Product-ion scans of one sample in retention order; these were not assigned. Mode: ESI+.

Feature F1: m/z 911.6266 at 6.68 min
vs (above 50% of base peak) | 911.6264
m (5-20%) | 443.1472, 123.0447, 500.3386, 679.1914, 140.0706, 158.9670, 793.6248, 407.8780, 412.8563, 252.2534, 455.9347, 490.9805, 594.3115, 389.0631, 810.6764, 441.7632, 733.1733, 247.1452, 792.6190, 633.1130, 541.0853, 268.1192, 705.9750, 859.4265, 278.1142, 850.3541, 492.2722

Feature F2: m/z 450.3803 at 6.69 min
vs (above 50% of base peak) | 282.2785, 312.0806, 273.0683, 446.1431, 129.1030, 124.9987, 291.8643, 124.9765, 184.0726, 170.9961
s (20-50%) | 161.1336, 438.3263, 277.0255, 306.8062, 94.0627, 168.0645, 88.9676, 176.9860, 346.8879

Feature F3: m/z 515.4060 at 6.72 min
vs (above 50% of base peak) | 83.0600
s (20-50%) | 455.3331
m (5-20%) | 84.0641

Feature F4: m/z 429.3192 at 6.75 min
vs (above 50% of base peak) | 429.3177
m (5-20%) | 158.9637, 244.0409
w (below 5%) | 185.0802, 93.0663, 365.0250, 387.1683, 188.0793, 225.9547, 144.0784, 358.2298, 219.8284, 226.9547, 228.1261, 247.1062, 322.1746, 371.1431, 427.3478, 362.9858

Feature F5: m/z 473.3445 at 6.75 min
vs (above 50% of base peak) | 473.3466
s (20-50%) | 184.0727
m (5-20%) | 289.0902, 231.1404, 192.0050, 224.9135, 276.9106, 363.1668, 208.9231, 213.2365, 91.0534, 305.1078, 188.9290, 212.1984, 287.8163, 227.2014, 304.9796, 440.3177, 143.0708, 184.8895, 262.8682, 213.0503, 307.2299, 170.9684, 471.3399, 308.1124
w (below 5%) | 253.1122, 275.1248

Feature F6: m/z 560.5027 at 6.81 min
vs (above 50% of base peak) | 560.5053
m (5-20%) | 181.0842, 343.2420, 344.2231, 364.2979, 502.3911, 558.4207, 343.1960, 359.2199, 428.2053, 522.3257, 285.8193, 357.1478, 557.5338, 128.9471, 218.9228, 165.0838, 202.9015, 312.2927, 460.1858, 557.4568, 558.3181, 140.0642, 279.2839, 529.0906, 179.1064, 443.3068, 465.3089

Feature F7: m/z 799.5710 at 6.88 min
vs (above 50% of base peak) | 355.2628, 184.0737
s (20-50%) | 356.2674
m (5-20%) | 357.2734, 727.5238, 338.2671, 247.1710, 80.9463, 199.1430, 560.5046, 728.5388, 337.2526, 745.5299, 745.5552
w (below 5%) | 374.2697, 353.2484, 287.9153, 758.9792, 320.8672, 723.1186

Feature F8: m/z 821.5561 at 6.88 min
vs (above 50% of base peak) | 184.0733
s (20-50%) | 821.5518
m (5-20%) | 185.0766, 186.0757
w (below 5%) | 104.1059

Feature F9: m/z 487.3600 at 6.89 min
vs (above 50% of base peak) | 487.3646
m (5-20%) | 80.9487, 157.1027, 128.9506, 246.1126, 311.9705, 277.1723, 400.2242, 257.2666, 230.1057, 188.1159, 189.0774, 421.2171, 119.0867, 197.0469, 316.2025, 317.1338, 443.2349, 138.0581, 463.2183, 382.2619, 315.1597, 450.2827, 293.2185, 360.0060, 224.0975, 485.3525
w (below 5%) | 421.1157

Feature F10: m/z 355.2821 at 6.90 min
vs (above 50% of base peak) | 355.2807
m (5-20%) | 101.0407, 333.2876, 115.9631, 189.1689, 274.1866, 97.1057, 125.0775, 162.1408, 216.9241, 290.8866, 162.9005, 191.1467, 80.9504, 83.0473, 119.0590, 199.1433, 235.1715, 195.1368, 218.8667, 135.1133, 140.0726, 152.1536, 279.1204, 353.2414, 78.9845, 255.2096, 258.2350

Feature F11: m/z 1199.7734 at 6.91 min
vs (above 50% of base peak) | 1199.7745
w (below 5%) | 132.9861, 339.2069, 678.4373, 785.9667, 679.4164, 402.8961, 404.9667, 564.3719, 744.8431, 930.9267, 729.2947, 771.1310, 221.9467, 731.4294, 853.6542, 446.8088, 681.1705, 902.6058, 348.2849, 412.8524, 477.1855, 620.7292, 834.1908, 1020.2786, 723.0192, 1092.2222, 779.5838

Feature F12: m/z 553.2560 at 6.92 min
vs (above 50% of base peak) | 553.2574
m (5-20%) | 550.6352, 551.6353, 419.1761, 262.1058
w (below 5%) | 285.1194, 177.0992, 325.2148, 92.0261, 137.0952, 353.2726, 327.1944, 172.0852, 260.9686, 80.0219, 264.2713, 162.1334, 173.0818, 420.1732, 406.8018, 199.9776, 375.7746, 494.3210, 540.1871, 97.0650, 100.1039, 219.2100, 186.1018

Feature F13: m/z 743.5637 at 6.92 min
vs (above 50% of base peak) | 743.5630
m (5-20%) | 184.0751, 740.5607
w (below 5%) | 560.5142, 679.4053, 739.5372, 741.5993, 278.9470, 460.2705, 167.0558, 426.1792, 307.1266, 162.0166, 148.1340, 226.9565, 547.0551, 565.3679, 615.5498, 200.0975, 411.0569, 741.4570, 106.9653, 323.2099, 475.2924, 608.9372, 217.9995, 238.0533, 462.3593

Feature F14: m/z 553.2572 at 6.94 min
vs (above 50% of base peak) | 553.2553
s (20-50%) | 550.6269
m (5-20%) | 419.1814, 551.6240, 420.1842, 334.2883
w (below 5%) | 223.0636, 414.2683, 192.9876, 162.0371, 459.1938, 347.2104, 366.9945, 83.0858, 139.0753, 551.3589, 81.0683, 193.0288, 282.8931, 137.0594, 184.0710, 80.9482, 406.1673, 268.2913, 277.2554, 188.9668, 311.1088, 337.1364

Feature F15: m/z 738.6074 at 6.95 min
vs (above 50% of base peak) | 145.1209, 735.5032
s (20-50%) | 184.0709, 736.4899
m (5-20%) | 405.3007, 338.2195, 265.1157, 218.1838, 484.3292, 615.5144, 560.4956, 736.3822, 264.9246, 713.3174, 263.0939, 612.2789, 147.1151, 487.0820, 554.2636, 672.9557, 378.3379, 414.1106, 612.0655, 90.9770, 139.0566, 391.2183, 373.0078, 682.4991

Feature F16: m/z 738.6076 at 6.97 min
vs (above 50% of base peak) | 184.0724, 145.1204
s (20-50%) | 735.5283, 735.4824, 736.4927, 377.1990, 528.9986, 247.0575, 345.2028, 185.0760, 599.4041, 692.1425, 419.2341, 84.0432, 316.9597, 653.3594, 626.2353, 207.2109, 487.7355, 511.9586, 137.0969, 353.1499, 146.9846, 682.4893, 158.9627, 183.1163, 258.0131, 355.9056

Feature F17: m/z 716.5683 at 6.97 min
vs (above 50% of base peak) | 264.2688
s (20-50%) | 184.0727
m (5-20%) | 265.2726, 536.5080, 518.4932, 282.2799, 520.5072, 252.2714, 506.4954, 519.4927, 272.2559
w (below 5%) | 537.4999, 266.2853, 109.1011

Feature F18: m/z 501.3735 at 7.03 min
vs (above 50% of base peak) | 501.3741
m (5-20%) | 90.9755, 158.9648, 226.9537, 216.9206
w (below 5%) | 240.2394, 195.1201, 453.2503, 196.8630, 437.2256, 250.8876, 184.8835, 455.7305, 465.1564, 465.0234, 499.3256, 301.9381, 305.2833, 361.2706, 170.9660, 291.1493, 448.2702, 498.3501, 416.7631, 122.0209, 224.0564, 369.1685, 498.2646

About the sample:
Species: Clostridium cadaveris
Instrument: maXis
Material: bacterial culture
Medium: fecal culture medium with bile salts
Extract: methanol
Strain: Clostridium cadaveris CC44_001G
Time: 72 h anaerobic incubation
Method: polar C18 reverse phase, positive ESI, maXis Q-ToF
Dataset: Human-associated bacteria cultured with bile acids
